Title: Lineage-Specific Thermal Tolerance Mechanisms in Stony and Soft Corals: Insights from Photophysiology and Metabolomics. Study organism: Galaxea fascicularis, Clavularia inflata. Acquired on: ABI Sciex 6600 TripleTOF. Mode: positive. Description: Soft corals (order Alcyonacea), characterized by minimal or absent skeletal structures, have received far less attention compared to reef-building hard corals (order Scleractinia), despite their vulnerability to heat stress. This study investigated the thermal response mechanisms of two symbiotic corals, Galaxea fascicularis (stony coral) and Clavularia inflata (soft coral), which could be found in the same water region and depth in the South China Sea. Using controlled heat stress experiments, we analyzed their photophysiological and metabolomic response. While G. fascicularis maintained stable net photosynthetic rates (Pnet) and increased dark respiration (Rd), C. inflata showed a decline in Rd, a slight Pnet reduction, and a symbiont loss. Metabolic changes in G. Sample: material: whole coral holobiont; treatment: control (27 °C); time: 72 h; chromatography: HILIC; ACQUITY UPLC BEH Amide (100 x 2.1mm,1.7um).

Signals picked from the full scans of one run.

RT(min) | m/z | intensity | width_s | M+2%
0.27 | 149.056 | 1.1e6 | 20 | -
0.35 | 782.288 | 6.4e6 | 3 | -
0.36 | 209.056 | 6.7e6 | 3 | -
0.36 | 488.166 | 6.2e6 | 4 | -
0.36 | 832.327 | 5.7e6 | 3 | -
0.36 | 943.358 | 4.8e6 | 3 | -
0.36 | 957.375 | 3.8e6 | 3 | -
0.36 | 237.087 | 3.8e6 | 3 | -
0.37 | 630.241 | 1.3e7 | 3 | -
0.37 | 392.145 | 1.2e7 | 3 | -
0.37 | 818.311 | 7.6e6 | 3 | -
0.37 | 430.101 | 7.4e6 | 3 | -
0.37 | 448.183 | 6.9e6 | 2 | -
0.37 | 774.287 | 6.2e6 | 3 | -
0.37 | 788.300 | 5.9e6 | 3 | -
0.37 | 822.305 | 5.6e6 | 3 | -
0.37 | 613.214 | 5.5e6 | 5 | -
0.37 | 505.192 | 5.0e6 | 3 | -
0.37 | 414.127 | 4.8e6 | 3 | -
0.37 | 836.320 | 4.7e6 | 3 | -
0.37 | 703.295 | 4.6e6 | 3 | -
0.37 | 423.188 | 4.6e6 | 3 | -
0.37 | 364.114 | 4.5e6 | 3 | -
0.37 | 342.118 | 4.5e6 | 3 | -
0.37 | 525.139 | 4.4e6 | 3 | -
0.37 | 518.225 | 4.1e6 | 3 | -
0.37 | 490.194 | 3.3e6 | 3 | -
0.37 | 523.204 | 3.2e6 | 3 | -
0.37 | 1058.382 | 3.1e6 | 3 | -
0.37 | 573.231 | 2.9e6 | 3 | -
0.37 | 509.165 | 2.6e6 | 3 | -
0.37 | 346.103 | 2.4e6 | 3 | -
0.37 | 711.272 | 2.2e6 | 3 | -
0.37 | 761.302 | 1.8e6 | 3 | -
0.37 | 899.333 | 1.8e6 | 3 | -
0.37 | 188.958 | 1.7e6 | 3 | -
0.37 | 569.229 | 1.2e6 | 3 | -
0.38 | 928.319 | 1.4e7 | 3 | -
0.38 | 914.304 | 1.2e7 | 3 | -
0.38 | 804.308 | 8.6e6 | 3 | 20
0.38 | 1028.374 | 6.6e6 | 4 | -
0.38 | 896.333 | 6.4e6 | 3 | -
0.38 | 1014.357 | 5.9e6 | 3 | -
0.38 | 744.288 | 4.7e6 | 3 | -
0.38 | 1000.341 | 4.6e6 | 3 | -
0.38 | 622.237 | 4.5e6 | 3 | -
0.38 | 443.177 | 4.0e6 | 3 | -
0.38 | 1044.367 | 3.6e6 | 3 | -
0.38 | 509.188 | 3.1e6 | 3 | -
0.38 | 422.156 | 2.8e6 | 5 | -
0.38 | 462.149 | 2.7e6 | 3 | -
0.38 | 147.931 | 2.6e6 | 3 | -
0.38 | 149.931 | 2.6e6 | 3 | -
0.38 | 751.368 | 2.3e6 | 3 | -
0.38 | 75.472 | 2.1e6 | 3 | -
0.38 | 604.217 | 1.5e6 | 3 | -
0.38 | 689.280 | 1.5e6 | 4 | -
0.38 | 495.209 | 1.3e6 | 3 | -
0.39 | 889.309 | 1.5e7 | 5 | 15
0.39 | 564.231 | 1.4e7 | 5 | -
0.39 | 875.293 | 1.2e7 | 4 | 13
0.39 | 933.335 | 1.1e7 | 8 | -
0.39 | 919.317 | 1.1e7 | 5 | 16
0.39 | 640.187 | 6.6e6 | 4 | -
0.39 | 1042.389 | 5.8e6 | 4 | -
0.39 | 674.239 | 4.1e6 | 3 | -
0.39 | 608.257 | 4.1e6 | 4 | -
0.39 | 629.185 | 3.3e6 | 3 | -
0.39 | 656.162 | 2.4e6 | 4 | -
0.39 | 700.187 | 1.8e6 | 3 | -
0.39 | 734.340 | 1.6e6 | 3 | -
0.39 | 845.320 | 1.5e6 | 3 | -
0.39 | 882.318 | 1.5e6 | 3 | -
0.39 | 408.140 | 1.5e6 | 3 | -
0.39 | 879.300 | 1.4e6 | 3 | -
0.40 | 538.207 | 1.4e7 | 3 | -
0.40 | 71.804 | 1.2e7 | 3 | -
0.40 | 499.123 | 1.2e7 | 5 | -
0.40 | 668.216 | 1.1e7 | 3 | -
0.40 | 757.268 | 9.6e6 | 4 | 26
0.40 | 616.225 | 7.2e6 | 3 | -
0.40 | 532.168 | 6.3e6 | 3 | -
0.40 | 525.189 | 5.7e6 | 3 | -
0.40 | 654.209 | 4.7e6 | 3 | -
0.40 | 492.161 | 4.5e6 | 4 | -
0.40 | 585.159 | 4.3e6 | 5 | -
0.40 | 569.185 | 4.3e6 | 4 | -
0.40 | 506.177 | 4.3e6 | 4 | -
0.40 | 225.112 | 4.0e6 | 4 | -
0.40 | 760.271 | 3.7e6 | 5 | -
0.40 | 71.803 | 3.5e6 | 3 | -
0.40 | 606.241 | 3.5e6 | 3 | -
0.40 | 707.239 | 3.3e6 | 3 | -
0.40 | 735.246 | 3.2e6 | 3 | -
0.40 | 504.138 | 3.0e6 | 4 | -
0.40 | 657.224 | 3.0e6 | 3 | -
0.40 | 720.274 | 2.6e6 | 6 | -
0.40 | 624.215 | 2.4e6 | 3 | -
0.40 | 444.138 | 2.1e6 | 5 | -
0.40 | 701.252 | 2.0e6 | 5 | -
0.40 | 616.189 | 1.6e6 | 3 | -
0.40 | 871.300 | 1.5e6 | 3 | -
0.40 | 864.403 | 1.3e6 | 3 | -
0.40 | 844.307 | 1.1e6 | 5 | -
0.41 | 483.149 | 1.3e7 | 4 | -
0.41 | 528.183 | 1.1e7 | 3 | -
0.41 | 554.150 | 1.0e7 | 3 | -
0.41 | 524.163 | 1.0e7 | 3 | -
0.41 | 571.189 | 9.3e6 | 3 | -
0.41 | 657.350 | 9.0e6 | 3 | -
0.41 | 516.173 | 7.8e6 | 2 | -
0.41 | 563.201 | 7.1e6 | 3 | -
0.41 | 618.204 | 7.0e6 | 4 | -
0.41 | 557.173 | 6.8e6 | 2 | -
0.41 | 649.211 | 6.0e6 | 3 | -
0.41 | 610.200 | 5.3e6 | 4 | -
0.41 | 746.253 | 5.3e6 | 5 | -
0.41 | 570.124 | 4.9e6 | 3 | -
0.41 | 684.189 | 4.9e6 | 3 | -
0.41 | 602.210 | 4.6e6 | 3 | -
0.41 | 709.268 | 4.4e6 | 3 | -
0.41 | 641.220 | 4.1e6 | 5 | -
0.41 | 407.120 | 3.9e6 | 5 | -
0.41 | 801.294 | 3.9e6 | 3 | -
0.41 | 536.151 | 3.8e6 | 3 | -
0.41 | 559.166 | 3.6e6 | 3 | -
0.41 | 732.236 | 3.4e6 | 5 | -
0.41 | 515.139 | 3.2e6 | 3 | -
0.41 | 466.195 | 3.1e6 | 3 | -
0.41 | 483.209 | 3.0e6 | 5 | -
0.41 | 723.360 | 2.9e6 | 6 | -
0.41 | 574.215 | 2.9e6 | 3 | -
0.41 | 718.219 | 2.8e6 | 3 | -
0.41 | 425.167 | 2.7e6 | 4 | -
0.41 | 378.129 | 2.6e6 | 5 | -
0.41 | 467.177 | 2.2e6 | 5 | -
0.41 | 453.162 | 2.1e6 | 5 | -
0.41 | 491.143 | 2.1e6 | 3 | -
0.41 | 497.188 | 1.8e6 | 6 | -
0.41 | 84.919 | 1.4e6 | 3 | -
0.41 | 531.113 | 1.4e6 | 3 | -
0.42 | 395.109 | 1.6e7 | 3 | -
0.42 | 491.177 | 1.1e7 | 2 | -
0.42 | 654.261 | 1.0e7 | 2 | -
0.42 | 559.143 | 1.0e7 | 3 | -
0.42 | 621.208 | 1.0e7 | 6 | -
0.42 | 488.276 | 9.3e6 | 3 | -
0.42 | 665.242 | 8.8e6 | 3 | -
0.42 | 399.151 | 8.7e6 | 3 | -
0.42 | 632.184 | 8.2e6 | 3 | -
0.42 | 621.252 | 8.2e6 | 3 | -
0.42 | 481.193 | 7.7e6 | 5 | -
0.42 | 604.225 | 7.2e6 | 2 | -
0.42 | 650.192 | 5.9e6 | 3 | -
0.42 | 429.162 | 5.1e6 | 2 | -
0.42 | 522.139 | 4.8e6 | 3 | -
0.42 | 787.279 | 4.8e6 | 4 | -
0.42 | 584.222 | 4.2e6 | 4 | -
0.42 | 527.287 | 3.4e6 | 5 | -
0.42 | 496.280 | 2.9e6 | 9 | -
0.42 | 739.355 | 2.9e6 | 6 | -
0.42 | 445.076 | 2.6e6 | 3 | -
0.42 | 581.209 | 2.6e6 | 3 | -
0.42 | 429.102 | 2.6e6 | 3 | -
0.42 | 319.093 | 2.5e6 | 3 | -
0.42 | 369.067 | 2.3e6 | 5 | -
0.42 | 514.167 | 2.2e6 | 5 | -
0.42 | 385.041 | 2.2e6 | 5 | -
0.42 | 704.244 | 2.0e6 | 4 | -
0.42 | 547.204 | 2.0e6 | 7 | -
0.42 | 460.112 | 1.9e6 | 5 | -
0.42 | 439.260 | 1.3e6 | 6 | -
0.44 | 579.205 | 1.5e7 | 3 | -
0.44 | 593.209 | 1.4e7 | 4 | -
0.44 | 607.224 | 1.3e7 | 6 | -
0.44 | 532.302 | 1.0e7 | 3 | -
0.44 | 540.194 | 1.0e7 | 3 | -
0.44 | 356.145 | 6.0e6 | 3 | -
0.44 | 496.156 | 5.8e6 | 5 | -
0.44 | 477.198 | 5.7e6 | 3 | -
0.44 | 543.229 | 5.5e6 | 4 | -
0.44 | 857.321 | 4.4e6 | 6 | -
0.44 | 598.312 | 3.2e6 | 5 | -
0.44 | 748.309 | 2.7e6 | 4 | -
0.44 | 843.305 | 2.7e6 | 7 | -
0.44 | 86.476 | 2.3e6 | 4 | -
0.44 | 567.194 | 1.9e6 | 3 | -
0.44 | 555.290 | 1.6e6 | 3 | -
0.44 | 332.222 | 1.5e6 | 3 | -
0.44 | 679.334 | 1.4e6 | 4 | -
0.44 | 478.269 | 1.3e6 | 7 | -
0.44 | 791.350 | 1.1e6 | 3 | -
0.45 | 676.246 | 1.3e7 | 5 | -
0.45 | 494.178 | 1.0e7 | 5 | -
0.45 | 367.125 | 9.4e6 | 3 | -
0.45 | 529.214 | 5.8e6 | 4 | -
0.45 | 506.225 | 5.4e6 | 3 | -
0.45 | 1026.394 | 4.8e6 | 3 | -
0.45 | 480.161 | 4.5e6 | 4 | -
0.45 | 527.154 | 3.6e6 | 3 | -
